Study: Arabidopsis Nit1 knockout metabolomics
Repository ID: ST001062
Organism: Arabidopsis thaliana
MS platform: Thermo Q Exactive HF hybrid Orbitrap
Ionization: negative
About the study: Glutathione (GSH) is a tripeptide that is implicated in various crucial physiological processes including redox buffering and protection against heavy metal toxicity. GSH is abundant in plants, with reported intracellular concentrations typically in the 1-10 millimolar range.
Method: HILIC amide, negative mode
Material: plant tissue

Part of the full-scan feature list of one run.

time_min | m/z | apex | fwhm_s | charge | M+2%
3.06 | 124.983 | 2.3e6 | 41 | - | -
3.06 | 242.899 | 3.5e5 | 5 | - | -
3.06 | 265.912 | 1.3e6 | 5 | - | -
3.06 | 286.897 | 5.7e5 | 6 | - | -
3.09 | 237.140 | 2.7e6 | 3 | - | -
3.09 | 282.902 | 1.0e6 | 6 | - | -
3.09 | 115.920 | 3.4e5 | 3 | - | -
3.09 | 269.907 | 3.1e6 | 4 | - | -
3.09 | 560.275 | 2.9e6 | 3 | - | -
3.09 | 229.081 | 1.0e6 | 3 | - | -
3.09 | 247.893 | 5.9e5 | 6 | - | -
3.10 | 303.887 | 1.5e6 | 4 | - | -
3.11 | 100.932 | 6.9e5 | 7 | - | -
3.12 | 62.388 | 4.6e5 | 7 | - | -
3.18 | 61.395 | 1.9e6 | 3 | - | -
3.18 | 269.907 | 1.8e6 | 2 | - | -
3.18 | 188.903 | 1.1e6 | 2 | - | -
3.22 | 175.024 | 1.5e6 | 4 | - | -
3.23 | 62.588 | 2.0e6 | 4 | - | -
3.23 | 62.388 | 3.5e5 | 4 | - | -
3.23 | 115.920 | 3.0e5 | 6 | - | -
3.25 | 61.395 | 2.4e6 | 7 | - | -
3.25 | 62.399 | 6.6e5 | 15 | - | -
3.29 | 448.129 | 3.6e5 | 3 | - | -
3.29 | 91.002 | 2.9e5 | 6 | - | -
3.29 | 60.474 | 2.5e5 | 3 | - | -
3.29 | 212.004 | 1.4e6 | 5 | - | -
3.29 | 62.387 | 5.4e5 | 2 | - | -
3.29 | 61.590 | 3.6e5 | 10 | - | -
3.30 | 218.103 | 2.6e6 | 5 | - | -
3.30 | 269.907 | 1.7e6 | 2 | - | -
3.30 | 193.910 | 8.0e5 | 6 | - | -
3.33 | 199.901 | 3.4e5 | 3 | - | -
3.34 | 61.395 | 2.2e6 | 6 | - | -
3.34 | 213.916 | 3.0e6 | 7 | - | -
3.34 | 240.902 | 2.6e6 | 9 | - | -
3.34 | 103.919 | 2.2e6 | 7 | - | -
3.34 | 239.904 | 2.0e6 | 9 | - | -
3.34 | 175.024 | 2.0e6 | 5 | - | -
3.34 | 269.907 | 1.8e6 | 2 | - | -
3.34 | 186.905 | 1.5e6 | 8 | - | -
3.34 | 345.047 | 1.3e6 | 2 | - | -
3.34 | 305.070 | 1.0e6 | 3 | - | -
3.34 | 408.042 | 9.2e5 | 2 | - | -
3.34 | 149.912 | 8.9e5 | 7 | - | -
3.34 | 200.019 | 7.9e5 | 3 | - | -
3.34 | 182.045 | 3.5e5 | 8 | - | -
3.34 | 248.894 | 3.4e5 | 3 | - | -
3.37 | 385.114 | 8.2e5 | 3 | - | -
3.38 | 112.027 | 4.0e5 | 5 | - | -
3.39 | 450.115 | 2.2e6 | 6 | - | -
3.40 | 62.587 | 2.4e6 | 26 | - | -
3.40 | 61.395 | 2.3e6 | 2 | - | -
3.41 | 62.399 | 7.4e5 | 6 | - | -
3.41 | 116.927 | 8.4e5 | 4 | - | -
3.44 | 63.992 | 4.7e5 | 8 | - | -
3.46 | 269.907 | 2.0e6 | 8 | - | -
3.46 | 197.906 | 1.1e6 | 18 | - | -
3.46 | 282.011 | 4.1e5 | 5 | - | -
3.48 | 212.075 | 6.1e5 | 9 | - | -
3.48 | 62.388 | 3.6e5 | 7 | - | -
3.49 | 115.920 | 6.0e5 | 3 | - | -
3.50 | 403.085 | 1.3e6 | 7 | - | -
3.50 | 188.903 | 3.5e5 | 5 | - | -
3.50 | 247.948 | 3.9e6 | 84 | - | -
3.50 | 339.109 | 4.1e5 | 6 | - | -
3.52 | 62.399 | 6.7e5 | 10 | - | -
3.53 | 324.057 | 3.7e5 | 5 | - | -
3.53 | 124.983 | 3.2e6 | 31 | - | -
3.53 | 303.887 | 2.3e6 | 13 | - | -
3.54 | 582.184 | 6.9e5 | 4 | - | -
3.54 | 464.177 | 3.7e5 | 3 | - | -
3.58 | 241.892 | 3.4e5 | 4 | - | -
3.60 | 412.183 | 8.8e5 | 3 | - | -
3.60 | 201.004 | 2.4e5 | 4 | - | -
3.61 | 128.034 | 3.6e6 | 29 | - | -
3.62 | 305.070 | 1.3e6 | 3 | - | -
3.62 | 385.089 | 7.8e5 | 3 | - | -
3.62 | 247.892 | 6.8e5 | 4 | - | -
3.62 | 199.901 | 4.1e5 | 8 | - | -
3.62 | 182.045 | 3.7e5 | 9 | - | -
3.64 | 265.912 | 1.5e6 | 3 | - | -
3.64 | 116.927 | 9.7e5 | 4 | - | -
3.64 | 263.016 | 8.5e5 | 4 | - | -
3.65 | 62.588 | 2.1e6 | 4 | - | -
3.65 | 61.395 | 2.3e6 | 6 | - | -
3.68 | 62.587 | 2.4e6 | 6 | - | -
3.68 | 61.590 | 3.2e5 | 4 | - | -
3.70 | 115.002 | 3.6e5 | 3 | - | -
3.70 | 223.036 | 7.6e5 | 2 | - | -
3.71 | 61.579 | 7.2e5 | 20 | - | -
3.74 | 61.396 | 1.8e6 | 2 | - | -
3.75 | 154.998 | 2.9e5 | 9 | - | -
3.75 | 62.588 | 2.3e6 | 4 | - | -
3.75 | 164.937 | 8.7e5 | 2 | - | -
3.76 | 211.901 | 1.3e6 | 2 | - | -
3.76 | 239.903 | 1.1e6 | 4 | - | -
3.76 | 282.902 | 7.7e5 | 5 | - | -
3.76 | 62.388 | 3.1e5 | 2 | - | -
3.77 | 205.914 | 2.4e6 | 2 | - | -
3.77 | 197.906 | 2.3e6 | 2 | - | -
3.77 | 182.045 | 2.1e6 | 2 | - | -
3.77 | 269.907 | 1.7e6 | 2 | - | -
3.77 | 186.905 | 1.3e6 | 3 | - | -
3.77 | 247.892 | 9.7e5 | 3 | 1 | -
3.77 | 280.046 | 9.2e5 | 4 | - | -
3.77 | 116.927 | 8.7e5 | 3 | - | -
3.77 | 291.055 | 2.6e6 | 1 | - | -
3.77 | 214.035 | 1.7e6 | 1 | - | -
3.77 | 468.130 | 1.4e6 | 10 | - | -
3.77 | 257.067 | 1.3e6 | 1 | - | -
3.77 | 264.000 | 1.2e6 | 3 | - | -
3.77 | 282.010 | 1.1e6 | 5 | - | -
3.77 | 300.021 | 1.1e6 | 4 | - | -
3.77 | 179.001 | 8.6e5 | 1 | - | -
3.77 | 274.021 | 8.4e5 | 1 | - | -
3.77 | 271.083 | 8.0e5 | 2 | - | -
3.77 | 175.024 | 7.4e5 | 2 | - | -
3.78 | 741.473 | 3.0e6 | 2 | 1 | -
3.78 | 281.070 | 2.1e6 | 1 | - | -
3.78 | 743.488 | 1.8e6 | 2 | 1 | -
3.78 | 114.019 | 1.6e6 | 2 | - | -
3.78 | 181.994 | 1.3e6 | 1 | - | -
3.78 | 115.002 | 1.1e6 | 2 | - | -
3.78 | 263.016 | 1.0e6 | 23 | - | -
3.78 | 815.500 | 9.1e5 | 1 | - | -
3.78 | 73.004 | 8.5e5 | 1 | - | -
3.78 | 201.004 | 6.0e5 | 2 | - | -
3.79 | 100.932 | 1.1e6 | 1 | - | -
3.79 | 201.015 | 8.5e5 | 3 | - | -
3.79 | 91.002 | 1.4e6 | 2 | - | -
3.79 | 254.948 | 8.6e5 | 5 | - | -
3.79 | 117.018 | 8.1e5 | 2 | - | -
3.79 | 198.021 | 5.9e5 | 3 | - | -
3.79 | 133.013 | 4.9e5 | 10 | - | -
3.79 | 105.018 | 4.6e5 | 16 | - | -
3.79 | 338.037 | 4.1e5 | 8 | - | -
3.79 | 115.920 | 4.1e5 | 34 | - | -
3.79 | 133.066 | 3.6e5 | 19 | - | -
3.79 | 215.031 | 3.5e5 | 6 | - | -
3.79 | 279.943 | 3.3e5 | 3 | - | -
3.79 | 99.925 | 3.1e5 | 3 | - | -
3.79 | 88.011 | 2.7e5 | 7 | - | -
3.79 | 223.061 | 2.7e5 | 21 | - | -
3.80 | 214.880 | 1.9e6 | 22 | - | -
3.80 | 182.926 | 2.7e5 | 12 | - | -
3.82 | 129.018 | 1.7e6 | 4 | - | -
3.82 | 216.876 | 5.6e5 | 21 | - | -
3.83 | 144.922 | 4.4e5 | 26 | - | -
3.85 | 128.009 | 9.0e5 | 4 | - | -
3.85 | 134.894 | 6.4e5 | 7 | - | -
3.85 | 174.012 | 4.2e5 | 16 | - | -
3.85 | 152.034 | 4.2e5 | 14 | - | -
3.85 | 209.066 | 3.1e5 | 23 | - | -
3.85 | 344.099 | 2.8e5 | 6 | - | -
3.85 | 88.003 | 2.7e5 | 20 | - | -
3.86 | 142.998 | 2.1e6 | 11 | - | -
3.86 | 448.183 | 1.7e6 | 8 | 1 | -
3.86 | 100.932 | 1.5e6 | 3 | - | -
3.86 | 162.939 | 1.0e6 | 20 | - | -
3.86 | 431.193 | 7.2e5 | 6 | 1 | -
3.86 | 224.827 | 3.0e5 | 18 | - | -
3.86 | 469.134 | 3.0e5 | 11 | 1 | -
3.86 | 395.193 | 2.8e5 | 6 | - | -
3.86 | 101.933 | 2.3e5 | 8 | - | -
3.87 | 118.022 | 2.4e6 | 2 | - | -
3.88 | 147.065 | 1.7e6 | 6 | - | -
3.88 | 122.024 | 7.5e5 | 7 | 1 | -
3.88 | 222.830 | 3.5e5 | 17 | - | -
3.88 | 309.119 | 3.3e5 | 7 | - | -
3.88 | 99.008 | 3.2e6 | 3 | - | -
3.88 | 129.018 | 1.8e6 | 5 | - | -
3.88 | 91.002 | 1.8e6 | 8 | - | -
3.89 | 258.043 | 2.3e5 | 4 | - | -
3.92 | 119.022 | 1.4e6 | 4 | - | -
3.92 | 117.010 | 2.6e5 | 4 | - | -
3.93 | 119.022 | 1.5e6 | 5 | - | -
3.93 | 129.018 | 1.4e6 | 3 | - | -
3.93 | 216.944 | 5.1e5 | 7 | - | -
3.94 | 153.868 | 2.5e5 | 14 | - | -
3.95 | 132.867 | 9.4e5 | 6 | - | -
3.95 | 200.020 | 6.3e5 | 25 | - | -
3.95 | 61.978 | 6.0e5 | 3 | - | -
3.95 | 279.858 | 5.4e5 | 9 | - | -
3.95 | 149.045 | 5.1e5 | 15 | - | -
3.95 | 273.002 | 5.0e5 | 4 | - | -
3.95 | 202.018 | 4.0e5 | 11 | - | -
3.95 | 201.996 | 3.8e5 | 9 | - | -
3.95 | 257.028 | 3.6e5 | 4 | - | -
3.95 | 217.971 | 3.3e5 | 8 | - | -
3.96 | 146.965 | 1.5e6 | 10 | - | -
3.96 | 309.047 | 8.3e5 | 8 | 1 | -
3.96 | 364.089 | 8.1e5 | 13 | - | -
3.96 | 254.096 | 5.7e5 | 7 | - | -
3.96 | 277.861 | 5.6e5 | 9 | - | -
3.96 | 258.043 | 3.6e5 | 2 | - | -
3.96 | 464.178 | 2.9e5 | 6 | - | -
3.97 | 240.036 | 4.3e5 | 8 | - | -
3.97 | 377.109 | 3.2e5 | 12 | - | -
3.97 | 248.922 | 3.0e5 | 19 | - | -
3.97 | 394.099 | 2.6e5 | 9 | - | -
3.97 | 189.076 | 3.1e5 | 6 | - | -
4.00 | 167.045 | 5.4e5 | 8 | - | -
4.00 | 213.017 | 2.7e5 | 6 | - | -
4.00 | 243.064 | 3.3e5 | 6 | - | -
4.01 | 118.022 | 2.8e6 | 3 | - | -
4.01 | 99.008 | 2.3e6 | 4 | - | -
4.02 | 197.807 | 2.8e6 | 12 | - | -
4.02 | 195.810 | 2.3e6 | 12 | 1 | -
4.02 | 129.018 | 1.8e6 | 3 | - | -
4.02 | 199.805 | 1.4e6 | 12 | - | -
4.02 | 161.081 | 7.6e5 | 23 | - | -
4.02 | 175.060 | 6.8e5 | 42 | 1 | -
4.02 | 71.013 | 5.2e5 | 21 | - | -
4.02 | 404.069 | 5.2e5 | 13 | - | -
4.02 | 301.032 | 4.5e5 | 21 | 1 | -
4.02 | 117.041 | 3.6e5 | 5 | - | -
4.02 | 201.802 | 3.3e5 | 11 | - | -
4.02 | 163.043 | 3.2e5 | 8 | - | -
4.02 | 224.869 | 3.2e5 | 20 | - | -
4.02 | 385.114 | 2.3e5 | 15 | - | -
4.02 | 163.060 | 2.2e5 | 14 | - | -
4.03 | 133.050 | 3.8e5 | 5 | - | -
4.04 | 91.002 | 1.9e6 | 5 | - | -
4.04 | 100.932 | 1.2e6 | 6 | - | -
4.04 | 189.857 | 7.3e5 | 23 | - | -
4.04 | 181.071 | 3.9e5 | 6 | - | -
4.04 | 85.028 | 3.7e5 | 17 | - | -
4.05 | 187.860 | 1.2e6 | 24 | - | -
4.05 | 132.867 | 8.4e5 | 3 | - | -
4.07 | 237.044 | 5.2e5 | 6 | - | -
4.07 | 322.094 | 5.2e5 | 7 | - | -
4.08 | 195.033 | 3.6e5 | 13 | - | -
4.09 | 147.065 | 2.9e6 | 20 | 1 | -
4.09 | 347.099 | 2.6e6 | 9 | 1 | 4
4.09 | 145.013 | 6.5e5 | 21 | - | -
4.09 | 337.070 | 2.5e5 | 9 | 1 | 34
4.10 | 350.037 | 9.5e5 | 8 | 1 | -
4.10 | 387.130 | 5.3e5 | 7 | - | -
4.10 | 388.053 | 4.6e5 | 7 | 1 | -
4.10 | 186.113 | 3.8e5 | 12 | 1 | -
4.10 | 190.928 | 2.6e5 | 13 | - | -
4.10 | 177.040 | 1.0e6 | 13 | 1 | -
4.12 | 387.167 | 2.5e5 | 11 | - | -
4.15 | 91.002 | 1.8e6 | 12 | - | -
4.15 | 85.028 | 1.5e6 | 2 | - | -
4.15 | 83.013 | 7.8e5 | 2 | - | -
4.15 | 351.862 | 3.3e5 | 5 | - | -
4.15 | 353.859 | 2.9e5 | 5 | - | -
4.16 | 87.008 | 2.0e6 | 3 | - | -
4.16 | 315.885 | 2.5e5 | 5 | - | -
4.17 | 253.039 | 1.5e6 | 5 | 1 | -
4.17 | 100.011 | 8.8e5 | 2 | - | -
4.17 | 189.076 | 6.9e5 | 5 | - | -
4.17 | 162.838 | 5.3e5 | 14 | - | -
4.17 | 160.841 | 5.1e5 | 11 | - | -
4.17 | 140.985 | 5.1e5 | 3 | - | -
4.18 | 253.938 | 2.3e5 | 5 | - | -
4.19 | 345.119 | 3.6e5 | 5 | - | -
4.20 | 132.867 | 1.5e6 | 11 | - | -
4.20 | 140.985 | 7.0e5 | 2 | - | -
4.21 | 101.023 | 2.5e6 | 3 | - | -
4.21 | 89.023 | 2.2e6 | 11 | - | -
4.21 | 142.991 | 4.4e5 | 3 | - | -
4.21 | 323.018 | 4.0e5 | 5 | - | -
4.21 | 227.020 | 3.9e5 | 7 | - | -
4.21 | 468.130 | 3.5e5 | 4 | - | -
4.21 | 111.009 | 3.4e5 | 5 | - | -
4.21 | 151.003 | 3.4e5 | 6 | - | -
4.21 | 211.028 | 2.8e5 | 4 | - | -
4.22 | 287.041 | 4.1e6 | 11 | 1 | -
4.22 | 115.003 | 2.6e6 | 6 | - | -
4.22 | 306.047 | 2.1e6 | 17 | - | -
4.22 | 309.047 | 1.9e6 | 9 | 1 | -
4.22 | 114.018 | 1.7e6 | 15 | - | -
4.22 | 243.051 | 1.2e6 | 7 | - | -
4.22 | 226.983 | 1.0e6 | 8 | - | -
4.22 | 281.052 | 1.0e6 | 12 | - | -
4.22 | 226.931 | 9.8e5 | 3 | - | -
4.22 | 134.864 | 9.0e5 | 9 | - | -
4.22 | 226.986 | 7.9e5 | 3 | - | -
4.22 | 254.000 | 6.8e5 | 9 | - | -
4.22 | 159.029 | 6.0e5 | 7 | - | -
4.22 | 299.114 | 5.1e5 | 6 | - | -
4.22 | 88.987 | 5.1e5 | 4 | - | -
4.22 | 98.989 | 4.1e5 | 4 | - | -
4.22 | 182.969 | 3.7e5 | 3 | - | -
4.22 | 169.013 | 3.0e5 | 6 | - | -
4.22 | 281.070 | 3.0e5 | 4 | - | -
4.22 | 385.151 | 2.7e5 | 2 | - | -
4.23 | 227.059 | 9.7e5 | 8 | - | -
4.23 | 116.927 | 7.2e5 | 8 | - | -
4.23 | 237.040 | 3.2e5 | 5 | - | -
4.23 | 96.992 | 3.1e5 | 3 | - | -
4.23 | 135.029 | 3.0e5 | 7 | - | -
4.23 | 254.003 | 4.3e5 | 5 | - | -
4.23 | 354.055 | 3.3e5 | 4 | - | -
4.23 | 173.023 | 3.1e5 | 9 | - | -
4.23 | 288.008 | 2.8e5 | 3 | - | -
4.24 | 297.098 | 4.8e5 | 4 | - | -
4.24 | 136.862 | 4.5e5 | 7 | - | -
4.25 | 254.093 | 3.7e5 | 5 | - | -
4.25 | 238.009 | 2.8e5 | 10 | - | -
4.25 | 209.989 | 2.7e5 | 5 | - | -
4.25 | 237.008 | 9.2e5 | 8 | - | -
4.25 | 154.998 | 4.0e5 | 5 | - | -
4.25 | 229.056 | 3.3e5 | 6 | - | -
4.25 | 256.971 | 3.0e5 | 3 | - | -
4.25 | 351.057 | 2.9e5 | 3 | - | -
4.25 | 166.995 | 2.9e5 | 6 | - | -
4.25 | 165.040 | 2.9e5 | 4 | - | -
4.25 | 259.009 | 2.8e5 | 7 | - | -
4.26 | 101.023 | 3.4e6 | 3 | - | -
4.26 | 409.099 | 4.6e5 | 6 | - | -
4.26 | 215.019 | 3.1e5 | 5 | - | -
4.27 | 87.007 | 3.3e6 | 13 | - | -
4.27 | 124.987 | 2.3e6 | 7 | - | -
4.27 | 183.999 | 1.3e6 | 5 | - | -
4.27 | 353.052 | 1.2e6 | 6 | - | -
4.27 | 223.046 | 1.2e6 | 7 | - | -
4.27 | 88.987 | 8.5e5 | 3 | - | -
4.27 | 400.945 | 6.6e5 | 6 | - | -
4.27 | 63.505 | 6.3e5 | 10 | - | -
4.27 | 189.003 | 5.9e5 | 7 | - | -
4.27 | 68.997 | 5.2e5 | 9 | - | -
4.27 | 245.007 | 4.8e5 | 5 | - | -
4.27 | 303.036 | 4.5e5 | 7 | - | -
4.27 | 390.037 | 3.7e5 | 5 | - | -
4.27 | 290.945 | 3.4e5 | 10 | - | -
4.27 | 240.996 | 3.2e5 | 6 | - | -
4.27 | 228.930 | 3.1e5 | 7 | - | -
4.27 | 91.260 | 2.4e5 | 6 | - | -
4.28 | 147.029 | 3.8e6 | 8 | 1 | -
4.28 | 115.002 | 2.5e6 | 5 | - | -
4.28 | 256.020 | 2.3e6 | 8 | - | -
4.28 | 73.028 | 2.2e6 | 9 | - | -
4.28 | 275.041 | 2.0e6 | 8 | - | -
4.28 | 287.005 | 1.8e6 | 7 | - | -
4.28 | 391.033 | 1.6e6 | 5 | - | -
4.28 | 78.917 | 1.6e6 | 2 | - | -
4.28 | 210.983 | 1.4e6 | 7 | - | -
4.28 | 837.485 | 1.2e6 | 2 | 1 | -
4.28 | 516.152 | 1.2e6 | 2 | 1 | -
4.28 | 259.119 | 1.1e6 | 3 | - | -
4.28 | 86.756 | 1.1e6 | 7 | - | -
4.28 | 63.503 | 1.0e6 | 10 | - | -
4.28 | 86.758 | 5.6e5 | 7 | - | -
4.28 | 228.051 | 5.3e5 | 4 | - | -
4.28 | 361.151 | 5.2e5 | 3 | - | -
4.28 | 817.511 | 5.0e5 | 2 | - | -
4.28 | 320.062 | 5.0e5 | 5 | - | -
4.28 | 185.008 | 4.5e5 | 3 | - | -
4.28 | 130.997 | 4.9e5 | 6 | - | -
4.28 | 91.259 | 4.5e5 | 5 | - | -
4.28 | 84.016 | 3.7e5 | 2 | - | -
4.29 | 100.932 | 1.5e6 | 21 | - | -
4.29 | 127.003 | 1.1e6 | 9 | - | -
4.29 | 67.018 | 7.8e5 | 8 | - | -
4.29 | 170.993 | 4.0e5 | 4 | - | -
4.29 | 60.992 | 3.8e5 | 7 | - | -
4.29 | 120.995 | 3.4e5 | 3 | - | -
4.29 | 143.028 | 8.4e5 | 7 | - | -
4.30 | 815.500 | 1.5e6 | 5 | 1 | -
4.30 | 272.962 | 8.8e5 | 4 | - | -
4.30 | 273.025 | 7.0e5 | 5 | - | -
4.30 | 131.022 | 6.9e5 | 7 | - | -
4.30 | 72.016 | 4.8e5 | 9 | - | -
4.30 | 399.094 | 4.8e5 | 2 | - | -
4.30 | 263.041 | 4.2e5 | 5 | - | -
4.30 | 141.018 | 3.4e5 | 4 | - | -
4.30 | 173.636 | 3.0e5 | 3 | - | -
4.31 | 143.034 | 5.3e5 | 6 | - | -
4.31 | 233.808 | 3.5e5 | 5 | - | -
4.31 | 231.810 | 3.5e5 | 4 | - | -
4.32 | 128.991 | 3.2e5 | 6 | - | -
4.32 | 397.808 | 2.8e5 | 4 | - | -
4.32 | 144.001 | 3.8e6 | 4 | - | -
4.32 | 67.736 | 1.3e6 | 5 | - | -
4.32 | 68.236 | 1.3e6 | 5 | - | -
4.32 | 172.966 | 1.3e6 | 5 | - | -
4.32 | 67.737 | 7.7e5 | 5 | - | -
4.32 | 68.237 | 7.1e5 | 5 | - | -
4.32 | 272.931 | 7.0e5 | 3 | - | -
4.32 | 250.739 | 6.3e5 | 4 | - | -
4.32 | 142.990 | 4.9e5 | 3 | - | -
4.32 | 61.978 | 3.8e5 | 11 | - | -
4.33 | 135.044 | 2.3e6 | 3 | - | -
4.33 | 222.765 | 1.5e6 | 5 | - | -
4.33 | 373.607 | 1.1e6 | 3 | - | -
4.33 | 377.603 | 1.0e6 | 3 | - | -
4.33 | 294.689 | 9.3e5 | 4 | - | -
4.33 | 272.927 | 9.3e5 | 5 | - | -
4.33 | 272.861 | 7.3e5 | 2 | - | -
4.33 | 252.936 | 7.1e5 | 4 | - | -
4.33 | 254.934 | 6.6e5 | 4 | - | -
4.33 | 387.130 | 6.2e5 | 4 | - | -
4.33 | 485.708 | 6.1e5 | 3 | - | -
4.33 | 405.782 | 4.3e5 | 3 | - | -
4.33 | 292.691 | 3.6e5 | 2 | - | -
4.33 | 298.684 | 3.4e5 | 2 | - | -
